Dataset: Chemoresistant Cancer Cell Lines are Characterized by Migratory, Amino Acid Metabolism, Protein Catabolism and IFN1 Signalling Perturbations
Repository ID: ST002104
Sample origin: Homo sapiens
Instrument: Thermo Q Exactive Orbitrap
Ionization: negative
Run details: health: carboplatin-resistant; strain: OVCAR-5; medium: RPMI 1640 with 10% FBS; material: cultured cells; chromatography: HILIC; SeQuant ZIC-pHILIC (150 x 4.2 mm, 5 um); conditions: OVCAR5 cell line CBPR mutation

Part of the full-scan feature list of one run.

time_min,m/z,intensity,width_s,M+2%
15.55,448.7946,8.0e5,11,-
15.55,279.9167,7.8e5,7,-
15.55,252.9470,7.5e5,8,-
15.55,460.7946,7.2e5,6,-
15.55,551.7398,7.0e5,14,-
15.55,636.6956,6.7e5,17,-
15.55,282.8744,6.1e5,26,-
15.55,281.9138,6.0e5,6,-
15.55,101.0606,5.8e5,28,-
15.56,450.8134,2.4e6,9,-
15.56,452.8102,2.4e6,6,-
15.56,494.8045,2.1e6,6,-
15.56,556.7763,2.0e6,5,-
15.56,382.8394,2.0e6,4,-
15.56,662.7402,1.9e6,5,-
15.56,622.7487,1.9e6,5,-
15.56,431.8150,1.5e6,5,-
15.56,558.7736,1.4e6,6,-
15.56,728.7119,1.4e6,5,-
15.56,402.8352,1.2e6,5,-
15.56,464.8005,1.2e6,4,-
15.56,308.8503,1.2e6,22,-
15.56,436.7920,1.2e6,19,-
15.56,439.7998,1.2e6,5,-
15.56,472.7723,1.2e6,19,-
15.56,390.8360,1.1e6,18,-
15.56,664.7389,9.6e5,5,-
15.56,441.7972,9.6e5,11,-
15.56,378.8339,9.1e5,4,-
15.56,492.7813,9.0e5,5,-
15.56,499.7558,8.9e5,7,-
15.56,414.8149,8.9e5,4,-
15.56,408.8103,8.1e5,9,-
15.56,463.8016,7.4e5,6,-
15.56,329.8578,7.0e5,5,-
15.56,407.8122,6.8e5,23,-
15.56,287.9300,6.7e5,7,-
15.56,379.8313,6.6e5,5,-
15.56,554.7588,6.5e5,7,-
15.56,226.9128,6.0e5,11,-
15.56,348.8424,5.8e5,9,-
15.56,522.7584,5.7e5,19,-
15.56,284.8714,5.3e5,9,-
15.56,446.7993,5.2e5,6,-
15.56,116.9512,3.8e5,30,-
15.58,372.8586,2.6e6,5,-
15.58,604.7815,2.5e6,6,-
15.58,381.8410,2.3e6,5,-
15.58,710.7442,1.9e6,5,-
15.58,224.9158,1.7e6,16,-
15.58,388.8384,1.7e6,21,-
15.58,373.8570,1.7e6,5,-
15.58,670.7546,1.5e6,5,-
15.58,435.8211,1.3e6,4,-
15.58,487.8057,1.3e6,4,-
15.58,319.8760,1.2e6,5,-
15.58,606.7797,1.2e6,5,-
15.58,434.8227,1.1e6,4,-
15.58,332.8771,9.9e5,6,-
15.58,222.9154,8.9e5,13,-
15.58,455.8180,8.7e5,5,-
15.58,426.8390,7.2e5,5,-
15.58,472.8214,5.8e5,5,-
15.58,354.8809,4.8e5,5,-
15.59,500.8152,2.6e6,5,-
15.59,460.8217,2.3e6,6,-
15.59,405.8434,2.2e6,5,-
15.59,344.8776,2.1e6,5,-
15.59,323.8829,1.4e6,5,-
15.59,776.7169,1.3e6,6,-
15.59,407.8654,1.2e6,4,-
15.59,406.8426,1.2e6,5,-
15.59,816.7112,1.1e6,5,-
15.59,438.8411,1.1e6,6,-
15.59,542.8086,1.1e6,5,-
15.59,264.9084,1.0e6,7,-
15.59,447.8352,9.6e5,5,-
15.59,365.8737,9.3e5,5,-
15.59,163.9997,9.2e5,11,-
15.59,150.9987,7.6e5,24,-
15.59,416.8604,7.3e5,6,-
15.59,393.8935,5.7e5,8,-
15.59,140.9392,4.4e5,30,-
15.61,396.8604,2.5e6,6,-
15.61,418.8555,1.9e6,5,-
15.61,173.0066,1.8e6,17,-
15.61,269.9640,1.8e6,7,-
15.61,96.9878,1.5e6,5,-
15.61,502.8376,1.4e6,4,-
15.61,555.8129,1.3e6,5,-
15.61,335.9352,1.3e6,12,-
15.61,441.8981,1.3e6,5,-
15.61,377.8631,1.1e6,7,-
15.61,375.9279,1.0e6,7,-
15.61,694.7554,1.0e6,5,-
15.61,449.8562,9.1e5,4,-
15.61,126.0031,9.1e5,12,-
15.61,216.9703,8.3e5,21,-
15.61,167.0323,8.0e5,12,-
15.61,229.9714,7.7e5,9,-
15.61,471.8381,7.3e5,5,-
15.61,491.8473,7.0e5,5,-
15.61,176.0714,5.9e5,27,-
15.61,247.9820,5.8e5,5,-
15.61,547.8641,5.4e5,6,-
15.61,720.7635,3.9e5,5,-
15.62,608.7968,1.4e6,5,-
15.62,826.7276,1.3e6,32,-
15.62,513.8293,1.1e6,6,-
15.62,91.6375,9.4e5,7,-
15.62,480.8529,8.0e5,10,-
15.62,524.8206,6.9e5,8,-
15.64,758.7511,1.8e6,6,-
15.64,212.9989,9.7e5,19,-
15.64,534.8403,5.3e5,5,-
15.64,358.9080,5.3e5,37,-
15.64,274.9737,4.0e5,5,-
15.65,507.8342,2.5e6,33,-
15.65,234.9809,1.9e6,18,-
15.65,340.9449,1.1e6,16,-
15.65,406.9160,8.7e5,7,-
15.65,148.9830,7.9e5,21,-
15.65,283.2639,5.5e5,44,-
15.65,156.9547,4.8e5,6,-
15.65,124.9715,4.7e5,9,-
15.65,92.0672,4.0e5,44,-
15.67,313.9173,1.7e6,34,-
15.67,300.9526,1.2e6,10,-
15.67,182.8102,1.1e6,11,-
15.67,432.3687,1.1e6,33,-
15.67,174.0880,9.4e5,11,-
15.67,236.7584,6.1e5,17,-
15.67,91.0283,4.0e5,7,-
15.68,296.9062,2.0e6,37,-
15.68,1098.6519,2.0e6,31,-
15.68,672.8226,2.0e6,10,-
15.68,190.9546,1.5e6,36,-
15.68,822.7514,1.3e6,30,-
15.68,167.9606,1.3e6,54,-
15.68,580.8147,8.5e5,19,-
15.68,168.9614,6.6e5,54,-
15.68,792.2463,6.0e5,5,-
15.68,269.9277,6.0e5,9,-
15.68,222.7644,5.6e5,8,-
15.68,114.0170,5.3e5,7,-
15.68,103.4119,4.8e5,9,-
15.70,630.8318,1.7e6,32,-
15.70,96.9879,1.6e6,5,-
15.70,256.9264,1.6e6,30,-
15.70,165.9731,1.5e6,19,-
15.70,886.7241,1.5e6,31,-
15.70,769.7678,1.4e6,16,-
15.70,334.9184,8.5e5,6,-
15.70,778.7880,6.5e5,10,-
15.70,516.3517,5.7e5,10,-
15.72,643.7964,2.3e6,16,-
15.72,696.7765,2.2e6,30,-
15.72,707.7687,1.9e6,18,-
15.72,780.7585,1.6e6,25,-
15.72,833.7405,1.2e6,22,-
15.72,811.7595,1.0e6,12,-
15.72,682.1245,5.1e5,5,-
15.73,524.8677,2.5e6,34,-
15.73,495.8409,2.4e6,29,-
15.73,230.9358,2.4e6,46,-
15.73,295.4048,2.1e6,32,-
15.73,267.7475,1.8e6,11,-
15.73,758.7708,1.6e6,5,-
15.73,269.7454,1.3e6,10,-
15.73,167.8513,1.1e6,4,-
15.73,840.7864,8.8e5,19,-
15.73,463.8704,8.4e5,31,-
15.73,882.7782,7.9e5,24,-
15.73,442.8901,5.7e5,39,-
15.73,622.3171,5.6e5,9,-
15.73,100.2177,3.9e5,8,-
15.75,124.0014,2.0e6,47,-
15.75,800.7702,1.4e6,27,-
15.75,970.6857,1.3e6,28,-
15.75,228.8932,1.2e6,6,-
15.75,789.7794,1.1e6,30,-
15.75,265.7496,1.0e6,9,-
15.75,950.6886,9.7e5,27,-
15.75,162.9358,8.2e5,14,-
15.75,294.9373,7.3e5,30,-
15.75,739.2607,7.2e5,26,-
15.75,608.8506,5.0e5,15,-
15.76,716.7873,1.7e6,10,-
15.76,271.9375,1.1e6,23,-
15.76,294.8686,9.3e5,23,-
15.76,798.7974,9.3e5,24,-
15.76,168.9728,7.5e5,28,-
15.76,104.0351,7.3e5,10,-
15.76,274.9259,6.5e5,39,-
15.76,272.9058,5.5e5,14,-
15.76,909.7071,5.4e5,4,-
15.78,504.8585,2.5e6,32,-
15.78,368.8833,2.3e6,32,-
15.78,442.8610,2.2e6,25,-
15.78,694.8057,2.2e6,30,-
